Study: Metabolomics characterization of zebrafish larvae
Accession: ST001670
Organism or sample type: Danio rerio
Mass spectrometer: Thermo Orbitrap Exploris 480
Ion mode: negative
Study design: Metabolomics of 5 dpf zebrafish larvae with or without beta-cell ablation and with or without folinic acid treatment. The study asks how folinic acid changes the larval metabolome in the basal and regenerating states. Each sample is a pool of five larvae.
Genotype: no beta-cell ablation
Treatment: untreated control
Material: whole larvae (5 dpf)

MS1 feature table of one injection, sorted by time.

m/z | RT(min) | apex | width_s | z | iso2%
329.270 | 2.76 | 1.4e5 | 11 | - | -
379.252 | 2.76 | 1.2e5 | 14 | - | -
243.124 | 2.76 | 1.2e5 | 14 | - | -
520.206 | 2.76 | 1.2e5 | 5 | - | -
200.031 | 2.76 | 8.5e4 | 4 | - | -
285.171 | 2.76 | 8.4e4 | 7 | - | -
271.119 | 2.76 | 8.4e4 | 7 | - | -
368.012 | 2.76 | 8.1e4 | 3 | - | -
340.143 | 2.76 | 7.9e4 | 3 | - | -
405.250 | 2.76 | 7.9e4 | 7 | - | -
214.029 | 2.76 | 7.6e4 | 3 | - | -
243.087 | 2.76 | 6.5e4 | 10 | - | -
475.291 | 2.76 | 6.1e4 | 4 | - | -
331.176 | 2.76 | 6.0e4 | 10 | - | -
337.167 | 2.76 | 5.8e4 | 5 | - | -
199.098 | 2.77 | 5.2e5 | 4 | - | -
275.150 | 2.77 | 4.9e5 | 3 | 1 | -
186.067 | 2.77 | 2.6e5 | 5 | - | -
265.110 | 2.77 | 2.5e5 | 4 | 2 | -
92.727 | 2.77 | 2.3e5 | 12 | - | -
519.203 | 2.77 | 2.1e5 | 7 | - | -
165.019 | 2.77 | 1.8e5 | 18 | - | -
255.124 | 2.77 | 1.5e5 | 5 | - | -
286.969 | 2.77 | 1.5e5 | 5 | - | -
773.534 | 2.77 | 1.4e5 | 14 | 1 | -
188.002 | 2.77 | 1.4e5 | 3 | - | -
211.134 | 2.77 | 1.4e5 | 5 | - | -
172.528 | 2.77 | 1.3e5 | 4 | - | -
187.098 | 2.77 | 1.3e5 | 11 | - | -
347.207 | 2.77 | 1.0e5 | 5 | - | -
127.004 | 2.77 | 9.3e4 | 4 | - | -
216.012 | 2.77 | 8.9e4 | 6 | - | -
225.113 | 2.77 | 8.4e4 | 13 | - | -
147.947 | 2.77 | 8.3e4 | 14 | - | -
155.108 | 2.77 | 7.4e4 | 3 | - | -
288.128 | 2.77 | 7.3e4 | 6 | - | -
545.279 | 2.77 | 6.8e4 | 4 | - | -
531.227 | 2.77 | 6.5e4 | 5 | - | -
473.276 | 2.77 | 5.8e4 | 3 | - | -
389.218 | 2.77 | 5.6e4 | 11 | - | -
142.981 | 2.78 | 5.6e5 | 5 | - | -
309.280 | 2.78 | 4.5e5 | 13 | 1 | -
311.071 | 2.78 | 3.9e5 | 4 | - | -
183.103 | 2.78 | 2.7e5 | 7 | - | -
241.108 | 2.78 | 1.8e5 | 7 | - | -
537.213 | 2.78 | 1.8e5 | 6 | 1 | -
153.086 | 2.78 | 1.5e5 | 6 | - | -
192.034 | 2.78 | 1.3e5 | 4 | - | -
273.134 | 2.78 | 1.2e5 | 11 | - | -
316.991 | 2.78 | 1.2e5 | 3 | - | -
310.133 | 2.78 | 1.1e5 | 6 | - | -
897.548 | 2.78 | 1.1e5 | 16 | 1 | -
132.929 | 2.78 | 1.0e5 | 18 | - | -
197.082 | 2.78 | 8.4e4 | 7 | - | -
303.138 | 2.78 | 7.8e4 | 3 | - | -
101.024 | 2.79 | 4.6e5 | 5 | - | -
364.123 | 2.79 | 1.7e5 | 4 | - | -
224.060 | 2.79 | 1.5e5 | 4 | - | -
271.155 | 2.79 | 8.7e4 | 9 | - | -
475.066 | 2.81 | 3.8e5 | 4 | 1 | -
193.051 | 2.81 | 3.6e5 | 4 | - | -
204.067 | 2.81 | 3.4e5 | 5 | - | -
130.931 | 2.81 | 2.3e5 | 17 | - | -
300.157 | 2.81 | 2.2e5 | 5 | - | -
294.062 | 2.81 | 2.1e5 | 4 | - | -
250.076 | 2.81 | 1.6e5 | 5 | - | -
170.082 | 2.81 | 1.3e5 | 4 | - | -
550.279 | 2.81 | 1.3e5 | 4 | - | -
287.150 | 2.81 | 1.1e5 | 8 | - | -
196.502 | 2.81 | 1.1e5 | 3 | - | -
313.636 | 2.81 | 8.5e4 | 3 | - | -
384.980 | 2.81 | 8.3e4 | 3 | - | -
477.250 | 2.81 | 7.8e4 | 3 | - | -
391.197 | 2.81 | 7.6e4 | 6 | - | -
144.046 | 2.81 | 6.4e4 | 7 | - | -
331.140 | 2.81 | 6.4e4 | 6 | - | -
148.040 | 2.81 | 5.9e4 | 14 | - | -
387.057 | 2.81 | 5.5e4 | 3 | - | -
399.145 | 2.82 | 5.3e5 | 3 | 1 | -
88.004 | 2.82 | 5.0e5 | 12 | - | -
173.118 | 2.82 | 4.5e5 | 3 | - | -
267.976 | 2.82 | 2.4e5 | 4 | - | -
571.117 | 2.82 | 2.4e5 | 3 | - | -
222.029 | 2.82 | 2.3e5 | 4 | - | -
265.978 | 2.82 | 2.2e5 | 4 | - | -
266.107 | 2.82 | 1.7e5 | 5 | - | -
248.060 | 2.82 | 1.6e5 | 6 | - | -
257.139 | 2.82 | 1.4e5 | 7 | - | -
472.114 | 2.82 | 1.4e5 | 3 | - | -
168.041 | 2.82 | 1.3e5 | 4 | - | -
112.015 | 2.82 | 1.2e5 | 7 | - | -
220.055 | 2.82 | 1.1e5 | 4 | - | -
593.369 | 2.82 | 1.1e5 | 8 | - | -
276.128 | 2.82 | 1.1e5 | 4 | - | -
489.082 | 2.82 | 9.8e4 | 6 | - | -
245.096 | 2.82 | 8.4e4 | 5 | - | -
271.744 | 2.82 | 6.9e4 | 8 | - | -
304.660 | 2.82 | 6.8e4 | 5 | - | -
375.202 | 2.82 | 6.6e4 | 8 | - | -
238.076 | 2.83 | 5.0e5 | 4 | - | -
